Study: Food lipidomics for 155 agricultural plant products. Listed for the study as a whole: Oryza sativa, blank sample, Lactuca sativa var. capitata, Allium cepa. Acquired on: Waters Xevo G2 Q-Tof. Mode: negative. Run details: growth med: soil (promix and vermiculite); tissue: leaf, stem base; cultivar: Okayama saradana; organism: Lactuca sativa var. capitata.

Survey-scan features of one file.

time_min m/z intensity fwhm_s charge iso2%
3.24 834.550 2.2e3 5 - -
3.24 853.495 7.8e2 4 - -
3.26 607.422 7.9e3 4 1 -
3.26 825.490 7.0e2 4 - -
3.30 813.484 9.1e3 5 1 16
3.31 619.421 1.3e4 6 1 -
3.31 736.492 5.2e3 4 - -
3.31 609.391 2.7e3 6 - -
3.33 765.467 3.0e3 4 1 5
3.33 611.394 1.1e3 4 - -
3.34 633.437 1.3e3 5 - -
3.34 740.452 7.4e2 3 - -
3.34 283.265 2.9e3 4 1 -
3.35 824.547 2.0e3 6 1 -
3.36 801.481 2.2e3 5 1 22
3.37 839.498 7.7e4 4 1 21
3.37 937.470 1.5e3 4 1 -
3.40 621.437 2.0e4 5 1 9
3.40 855.502 3.8e3 6 - -
3.41 611.409 2.2e3 8 1 44
3.41 789.483 1.5e3 5 1 17
3.41 741.470 8.0e2 5 - -
3.41 857.500 7.3e2 4 - -
3.43 955.560 1.3e3 5 - -
3.43 827.498 1.1e3 5 - -
3.44 715.458 1.0e3 4 - -
3.44 671.465 7.0e2 9 - -
3.45 865.513 4.5e3 4 - -
3.47 738.509 1.3e4 5 1 12
3.47 767.484 2.1e3 4 1 -
3.47 707.459 1.3e3 5 - -
3.49 705.450 8.0e3 7 - -
3.52 981.577 2.4e5 7 1 21
3.52 815.498 1.0e5 5 1 18
3.52 935.572 2.1e4 7 1 -
3.52 999.565 8.4e2 8 - -
3.55 741.470 8.8e4 8 1 -
3.55 1485.951 1.2e4 9 - -
3.55 832.501 1.4e3 10 - -
3.58 857.520 4.4e3 10 - -
3.58 791.499 2.6e3 5 - -
3.61 743.486 7.5e4 10 1 -
3.61 822.530 1.1e4 7 1 19
3.61 1487.978 1.0e4 14 - -
3.61 957.577 5.1e3 5 1 -
3.64 717.472 3.1e3 9 - -
3.64 746.497 1.6e3 11 - -
3.67 817.516 4.9e4 6 1 -
3.67 707.467 3.8e4 7 1 -
3.67 776.555 1.8e4 7 - -
3.67 730.546 1.4e4 7 - -
3.67 1550.066 5.6e3 9 - -
3.67 1452.959 2.2e3 7 - -
3.67 710.474 9.1e2 7 - -
3.69 983.595 3.0e4 5 1 -
3.69 681.453 7.3e3 7 - -
3.73 1518.011 4.2e3 9 - -
3.73 798.532 1.1e3 11 - -
3.76 819.525 6.8e5 5 1 16
3.76 773.519 1.3e4 5 1 13
3.76 1549.050 5.0e3 5 - -
3.76 837.531 2.0e3 7 - -
3.76 809.499 1.9e3 7 1 -
3.79 824.544 1.7e4 9 1 -
3.79 1520.023 1.4e4 7 1 43
3.79 843.530 4.5e3 7 1 23
3.79 277.219 3.2e3 5 1 -
3.79 1599.062 2.6e3 6 - -
3.82 745.502 3.9e4 8 1 -
3.82 683.465 1.8e4 10 1 11
3.82 736.491 1.7e4 12 1 -
3.82 1494.009 1.1e3 6 - -
3.85 959.592 7.6e4 6 1 -
3.85 709.481 2.8e4 8 1 12
3.85 719.486 1.1e4 6 1 -
3.85 1429.960 2.9e3 8 - -
3.85 1456.977 2.4e3 10 1 -
3.85 973.603 1.4e3 10 - -
3.85 671.462 9.5e2 10 1 -
3.85 963.598 8.6e2 8 - -
3.89 714.551 1.3e4 12 - -
3.89 1461.050 3.7e3 10 - -
3.89 750.525 1.7e3 8 - -
3.89 874.537 1.1e3 10 - -
3.89 812.512 1.0e3 23 - -
3.89 778.551 1.0e3 16 - -
3.89 752.527 8.4e2 12 - -
3.89 789.517 8.4e2 8 - -
3.92 985.610 1.3e4 6 - -
3.96 800.543 2.2e4 8 1 -
3.96 722.504 4.7e3 8 1 -
3.99 821.540 5.7e4 8 - -
3.99 826.559 4.2e4 8 1 14
3.99 712.492 1.5e4 8 1 -
3.99 721.497 3.3e3 12 - -
3.99 1524.064 1.7e3 6 - -
3.99 1464.036 1.7e3 18 - -
3.99 383.351 9.3e2 12 - -
4.02 685.482 4.1e4 8 1 11
4.02 738.509 3.5e4 6 1 15
4.02 747.517 2.0e4 9 1 9
4.02 767.537 7.7e2 16 - -
4.06 961.610 3.3e4 6 1 16
4.09 711.499 9.3e3 7 - -
4.09 598.504 2.2e3 7 - -
4.09 776.548 1.9e3 7 - -
4.09 659.463 9.1e2 17 - -
4.12 987.623 8.1e3 11 1 -
4.12 764.527 1.2e3 8 - -
4.12 814.551 8.6e2 6 - -
4.12 852.572 7.4e2 9 - -
4.14 773.536 1.8e3 5 1 -
4.16 802.558 5.9e4 7 1 14
4.16 797.541 1.2e4 5 1 -
4.16 1560.111 2.2e3 5 1 -
4.16 742.536 2.1e3 14 - -
4.18 1472.064 3.2e3 5 1 46
4.18 1467.051 1.6e3 6 1 -
4.20 714.508 5.6e4 8 1 13
4.20 1430.019 1.8e3 5 - -
4.22 823.556 2.8e4 6 1 17
4.22 1493.063 4.5e3 6 1 -
4.22 840.549 1.6e3 6 1 -
4.22 813.529 1.5e3 8 - -
4.22 815.532 1.2e3 8 - -
4.22 1496.063 7.9e2 7 - -
4.22 178.841 7.6e2 15 - -
4.24 1466.033 8.5e2 9 - -
4.27 828.575 1.8e4 11 1 13
4.27 687.496 6.2e3 9 1 13
4.27 768.553 7.3e2 14 1 -
4.30 740.524 8.8e3 7 1 -
4.32 749.534 5.6e3 7 1 11
4.32 963.624 4.3e3 5 1 -
4.32 180.842 7.9e2 19 - -
4.32 839.549 7.4e2 4 - -
4.34 176.844 1.7e3 8 - -
4.34 967.511 1.5e3 5 - -
4.34 849.572 1.0e3 4 - -
4.35 713.512 5.8e3 8 - -
4.35 766.537 3.5e3 6 1 -
4.35 745.504 7.4e2 8 - -
4.36 816.553 3.2e3 6 1 26
4.36 789.529 2.5e3 4 1 44
4.39 799.556 1.3e4 5 1 -
4.40 728.522 9.5e2 6 - -
4.40 855.594 7.6e2 9 - -
4.41 989.640 5.2e3 7 1 -
4.45 968.509 4.3e3 8 1 31
4.45 843.570 7.5e2 6 - -
4.48 951.511 3.1e5 6 1 43
4.48 825.570 9.2e3 6 1 -
4.48 965.528 7.9e3 6 1 42
4.48 716.520 1.8e3 8 1 -
4.48 941.484 1.8e3 8 1 72
4.50 995.532 1.6e3 6 1 -
4.50 1066.500 1.3e3 5 - -
4.50 989.534 1.1e3 9 - -
4.52 990.534 1.6e3 6 1 42
4.54 804.575 8.1e3 14 1 15
4.54 842.579 7.0e2 6 - -
4.57 1011.533 8.3e3 5 1 38
4.62 830.591 1.1e4 8 1 16
4.62 742.538 5.5e3 6 1 -
4.62 803.562 9.6e2 10 - -
4.64 768.557 4.3e3 5 1 24
4.65 715.529 1.0e3 7 - -
4.65 857.611 8.6e2 9 - -
4.66 801.570 3.2e3 4 - -
4.66 581.525 1.7e3 5 - -
4.66 820.554 9.0e2 6 - -
4.67 367.359 3.9e3 3 1 -
4.67 802.567 2.7e3 5 - -
4.67 856.605 1.8e3 10 - -
4.68 858.620 8.3e2 5 - -
4.70 991.676 1.0e3 5 - -
4.72 951.511 7.3e4 5 1 42
4.72 990.535 2.2e3 5 1 36
4.72 941.482 1.7e3 5 1 51
4.72 989.541 1.4e3 8 - -
4.72 1273.882 1.2e3 5 1 -
4.74 1065.489 2.8e3 5 1 -
4.74 969.507 2.1e3 7 1 33
4.74 965.527 1.7e3 7 1 71
4.74 1002.525 1.1e3 4 - -
4.74 1068.488 7.7e2 5 - -
4.75 827.584 2.3e3 8 - -
4.79 898.675 1.1e3 8 - -
4.79 741.547 1.1e3 6 - -
4.81 860.646 1.6e4 6 1 16
4.81 814.639 8.9e3 6 1 18
4.81 974.625 2.0e3 6 1 32
4.81 928.641 1.1e3 5 - -
4.83 877.635 7.4e3 6 1 -
4.83 850.617 6.6e3 7 1 54
4.83 886.662 2.6e3 6 1 29
4.83 840.656 2.2e3 5 - -
4.83 903.658 1.8e3 6 - -
4.83 912.611 1.5e3 7 1 -
4.83 900.646 7.9e2 6 - -
4.86 176.843 2.2e3 7 - -
4.86 876.633 1.9e3 6 - -
4.87 178.843 3.1e3 7 - -
4.87 903.647 1.1e3 7 - -
4.87 180.841 1.5e3 8 - -
4.88 997.515 9.8e2 14 - -
4.88 109.042 8.2e2 7 - -
4.88 828.573 7.0e2 2 - -
4.88 804.580 8.4e2 5 - -
4.89 744.554 9.1e2 5 - -
4.91 450.351 1.4e3 6 1 -
4.91 844.650 8.6e2 5 1 -
4.92 935.520 8.2e3 4 1 42
4.93 834.620 8.0e2 4 - -
4.96 832.607 2.4e3 9 1 -
4.97 594.440 8.0e2 4 - -
4.99 531.442 7.5e3 4 1 -
5.00 461.398 2.3e3 3 1 -
5.01 767.562 1.2e3 6 1 21
5.01 176.842 1.1e3 4 - -
5.01 100.933 9.8e2 3 - -
5.01 998.521 9.1e2 18 - -
5.01 802.562 9.0e2 12 - -
5.03 461.405 1.8e3 2 - -
5.03 892.657 7.7e2 5 - -
5.04 874.661 2.1e3 4 1 -
5.04 864.634 2.4e3 5 1 55
5.04 828.656 1.0e3 4 1 -
5.04 972.526 8.1e2 8 - -
5.05 891.652 1.3e3 6 - -
5.05 771.569 1.9e3 3 1 -
5.05 997.525 8.2e2 7 - -
5.06 955.529 1.8e3 5 - -
5.06 953.528 4.3e3 5 - -
5.06 503.411 3.8e3 4 - -
5.06 797.596 1.1e3 2 - -
5.06 671.464 9.2e2 15 - -
5.06 926.623 7.6e2 2 - -
5.07 954.531 3.0e3 6 - -
5.08 770.570 3.1e3 6 - -
5.08 504.413 1.7e3 4 - -
5.09 796.589 1.5e3 6 - -
5.09 176.844 1.4e3 9 - -
5.09 834.617 1.4e3 5 - -
5.09 180.840 1.3e3 7 - -
5.09 969.522 4.0e3 9 1 52
5.10 858.622 1.0e3 2 - -
5.10 840.574 9.2e2 5 - -
5.10 835.630 7.3e2 2 - -
5.10 836.623 7.9e2 3 - -
5.11 596.452 9.4e2 3 - -
5.11 693.439 7.6e2 1 1 -
5.12 843.600 7.9e2 5 - -
5.12 533.460 2.7e3 3 1 -
5.12 861.639 9.5e2 4 - -
5.12 695.459 8.2e2 3 - -
5.13 693.451 8.7e2 3 - -
5.14 842.589 1.1e3 5 - -
5.14 883.537 1.8e3 4 1 -
5.14 609.560 1.5e3 3 - -
5.15 688.561 7.1e3 3 1 44
5.15 715.582 5.8e3 3 1 -
5.15 812.567 3.0e3 3 1 28
5.15 717.599 7.6e2 3 - -
5.15 109.043 7.2e2 6 - -
5.16 698.593 6.9e3 5 1 14
5.16 652.584 4.5e3 5 1 -
5.18 395.388 3.1e3 4 1 -
5.18 955.524 2.1e3 11 - -
5.18 976.545 1.5e3 8 - -
5.18 930.497 8.5e2 7 1 -
5.20 1287.916 5.8e3 4 1 -
5.20 927.500 2.2e3 8 1 69
5.20 1545.114 2.2e3 5 1 -
5.20 1051.511 1.7e3 5 - -
5.20 1053.500 1.3e3 6 - -
5.22 951.544 1.3e4 6 1 40
5.22 989.494 1.9e3 8 1 -
5.22 1290.922 1.3e3 6 - -
5.22 939.859 1.2e3 5 - -
5.24 937.527 4.8e5 6 1 41
5.24 954.528 3.9e3 11 - -
5.25 938.689 4.0e3 6 - -
5.25 1081.394 1.1e3 11 1 -
5.27 888.673 5.2e3 6 1 25
5.27 842.668 2.1e3 6 1 -
5.29 956.533 1.0e3 6 - -
5.30 1051.503 2.2e3 11 1 49
5.30 975.555 1.7e3 9 - -
5.30 977.548 1.3e3 9 - -
5.30 988.554 1.1e3 11 - -
5.32 976.557 1.8e3 5 1 -
5.33 878.639 1.3e3 8 - -
5.33 978.536 8.6e2 6 1 36
5.33 905.666 8.2e2 7 - -
5.34 769.566 9.6e2 7 - -
5.36 997.549 9.1e3 6 1 48
5.36 879.641 1.8e3 6 1 39
5.37 654.606 1.3e3 4 1 -
5.38 176.843 2.2e3 7 - -
5.38 814.575 1.6e3 5 - -
5.38 1014.548 9.8e2 4 - -
5.39 717.599 4.8e3 4 1 18
5.39 690.579 4.7e3 4 1 49
5.39 180.842 1.3e3 10 - -
5.39 1015.537 7.9e2 4 - -
5.39 716.595 7.0e2 4 - -
5.41 672.570 6.0e3 3 1 29
5.41 178.842 3.0e3 11 - -
5.41 796.581 2.3e3 7 1 22
5.41 842.588 1.5e3 8 - -
5.41 734.561 9.5e2 5 1 15
5.41 743.611 8.3e2 3 1 -
5.41 872.683 7.8e2 5 1 -
5.41 109.041 7.7e2 17 - -
5.42 699.590 6.8e3 4 1 29
5.42 729.598 3.3e3 3 1 13
5.42 726.622 7.8e2 4 - -
5.42 682.599 6.5e3 5 1 11
5.42 702.579 3.8e3 6 1 50
5.42 698.587 8.6e2 4 - -
5.42 667.603 7.3e2 3 - -
5.42 100.933 7.3e2 12 - -
5.43 826.579 1.6e3 5 1 -
5.43 636.592 9.0e2 4 - -
5.43 725.604 7.3e2 4 - -
5.44 712.607 2.9e3 5 - -
5.44 695.465 7.4e2 12 - -
5.45 811.620 1.9e3 5 - -
5.45 666.602 1.5e3 5 1 -
5.45 158.976 7.2e2 10 - -
5.45 708.616 1.2e3 4 1 17
5.45 1000.734 7.9e2 3 - -
5.45 812.623 1.9e3 3 - -
5.45 765.611 1.8e3 5 - -
5.45 766.622 1.4e3 4 1 -
5.46 795.590 1.4e3 7 - -
5.47 868.625 1.2e3 7 - -
5.47 867.627 1.1e3 4 - -
5.47 830.575 7.1e2 4 - -
5.48 622.466 1.4e3 4 - -
5.48 893.648 8.7e2 5 - -
5.49 559.472 1.8e4 5 1 10
5.50 879.633 9.2e2 7 - -
5.52 824.615 4.2e3 7 1 22
5.54 798.601 6.3e3 8 1 13
5.54 952.543 1.5e3 6 1 -
5.54 953.537 1.2e3 8 - -
5.54 942.532 8.5e2 8 - -
5.55 937.531 8.3e4 6 1 45
5.55 954.525 2.9e3 7 1 40
5.55 952.552 1.7e3 7 1 -
5.55 987.553 1.0e3 7 1 -
5.57 976.553 2.2e3 7 1 30
5.57 1051.509 1.6e3 4 1 61
5.57 975.551 1.5e3 8 - -
5.57 989.500 1.2e3 9 1 -
5.58 927.504 1.4e3 8 1 63
5.60 975.565 1.2e3 9 - -
5.61 674.586 7.3e2 4 - -
5.62 684.615 3.7e3 6 1 -
5.63 561.488 2.5e3 3 1 -
5.63 638.607 9.2e2 3 - -
5.64 881.649 7.1e3 6 1 34
5.64 871.628 9.5e2 9 - -
5.66 765.634 1.4e3 7 - -
5.69 726.624 2.9e4 6 1 13
5.69 680.618 1.6e4 6 1 13
5.69 716.596 8.5e3 7 1 46
5.69 743.615 8.3e3 7 1 -
5.69 840.598 3.3e3 7 1 33
5.69 778.587 2.3e3 7 1 -
5.69 764.650 1.8e3 7 - -
5.69 766.640 1.3e3 5 - -
5.69 719.593 1.2e3 7 - -
5.69 770.630 1.1e3 7 - -
5.69 752.639 1.0e3 6 1 -
5.69 768.635 8.1e2 6 - -
5.69 769.626 8.0e2 7 - -
5.74 797.606 2.7e3 10 1 -
5.74 560.475 1.0e3 6 - -
5.74 824.615 3.0e3 7 - -
5.74 907.672 1.2e3 4 - -
5.74 968.659 7.0e2 5 - -
5.75 916.706 4.4e3 3 1 -
5.75 559.474 1.1e3 7 - -
5.75 887.637 7.8e2 8 - -
5.75 909.678 7.5e2 3 - -
5.76 423.421 7.1e3 5 1 -
5.76 424.422 2.2e3 4 - -
5.76 906.681 1.8e3 4 - -
5.76 933.697 1.2e3 3 1 49
5.77 573.490 8.2e2 2 - -
5.78 812.613 1.4e3 7 1 -
5.78 908.677 1.1e3 7 - -
5.78 100.935 8.0e2 3 - -
5.78 671.459 7.1e2 4 - -
5.79 1073.735 2.2e3 6 1 27
5.79 886.650 1.3e3 15 1 -
5.79 813.627 8.3e2 4 - -
